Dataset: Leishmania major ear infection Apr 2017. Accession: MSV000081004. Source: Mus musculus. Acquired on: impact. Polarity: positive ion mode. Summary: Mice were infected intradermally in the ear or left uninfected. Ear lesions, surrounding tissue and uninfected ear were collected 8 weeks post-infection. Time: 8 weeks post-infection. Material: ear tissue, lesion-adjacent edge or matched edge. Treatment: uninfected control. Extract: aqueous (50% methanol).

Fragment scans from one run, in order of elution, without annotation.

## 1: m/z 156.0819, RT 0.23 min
81.0527: 5
82.0605: 22
83.0685: 66
84.0694: 4
84.0875: 4
86.9980: 13
88.9605: 3
93.0517: 21
105.0110: 5
110.0770: 100
111.0598: 3
111.0832: 4
112.0824: 4
112.0945: 5
125.0181: 6
128.0240: 5
140.1508: 15
151.0136: 3
156.0788: 13

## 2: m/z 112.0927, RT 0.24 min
83.0676: 12
95.0668: 100
96.0681: 4
112.0935: 11

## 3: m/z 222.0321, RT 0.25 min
83.0621: 3
86.1024: 2
88.0273: 2
95.0671: 16
96.0684: 3
101.0482: 5
103.9480: 2
104.1136: 100
106.1155: 5
112.0673: 3
112.0938: 23
113.0975: 4
136.9354: 4
137.9863: 2
169.0294: 2

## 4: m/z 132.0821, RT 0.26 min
86.0764: 3
86.1050: 3
87.0610: 14
87.0873: 3
90.0618: 77
91.0663: 4
102.0973: 7
114.0718: 5
115.0574: 3
132.0821: 100

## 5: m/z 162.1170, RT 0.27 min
83.0572: 1
84.0534: 2
84.0897: 1
84.9667: 2
85.0354: 43
94.0707: 1
102.0485: 2
102.0711: 2
102.0982: 30
103.0449: 49
103.1021: 2
104.1099: 1
107.0625: 1
119.0260: 2
123.0182: 1
123.0590: 2
133.0388: 2
138.0486: 2
144.9931: 1
158.9820: 1
162.1171: 100

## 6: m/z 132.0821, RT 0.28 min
84.9677: 2
86.0767: 3
86.1039: 40
87.0633: 17
87.0857: 5
90.0619: 100
102.0984: 9
114.0709: 5
115.0566: 3
132.0821: 99

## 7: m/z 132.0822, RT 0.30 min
86.1036: 84
87.0628: 7
87.0854: 7
90.0619: 91
91.0655: 2
102.0998: 5
114.0707: 5
115.0542: 5
132.0820: 100

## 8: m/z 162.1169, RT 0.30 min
84.0523: 3
84.0869: 2
84.9683: 4
85.0347: 22
87.9993: 1
101.0626: 1
102.0971: 27
103.0251: 1
103.0456: 29
103.1030: 1
105.0509: 1
107.0110: 2
116.0765: 1
119.0563: 2
120.0853: 2
122.0180: 1
124.9421: 1
127.0475: 1
134.0371: 2
137.0476: 5
138.0465: 1
162.1174: 100

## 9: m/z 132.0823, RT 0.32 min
84.0497: 2
85.0544: 3
86.0665: 2
86.1034: 80
87.0004: 2
87.0622: 14
87.0855: 5
87.1068: 5
90.0618: 82
91.0623: 2
102.0972: 5
114.0710: 3
115.0524: 2
132.0825: 100

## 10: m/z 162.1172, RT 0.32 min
77.0167: 4
84.9664: 5
85.0353: 42
95.0671: 2
96.9949: 2
98.0654: 3
102.0248: 4
102.0985: 37
102.8673: 1
103.0452: 41
103.1021: 3
103.1189: 2
104.0478: 7
116.0625: 2
119.0465: 1
120.0324: 2
122.0388: 2
129.0222: 1
137.0463: 2
142.9901: 2
144.1008: 2
162.1160: 100

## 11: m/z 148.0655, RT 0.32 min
84.0517: 100
84.0877: 30
85.0355: 3
85.0552: 4
85.0917: 4
101.0244: 2
102.0600: 3
130.0545: 10
130.0915: 3

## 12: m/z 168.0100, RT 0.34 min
77.0449: 4
80.0673: 6
81.0774: 4
84.9668: 33
91.0626: 4
92.0649: 8
94.0804: 7
96.0587: 4
102.9759: 4
103.0590: 10
104.0647: 30
104.1356: 3
106.0524: 7
107.0317: 5
108.0601: 4
120.0731: 5
121.0896: 100
121.9974: 4
122.0778: 4
122.1020: 4
125.9921: 4
132.0592: 3
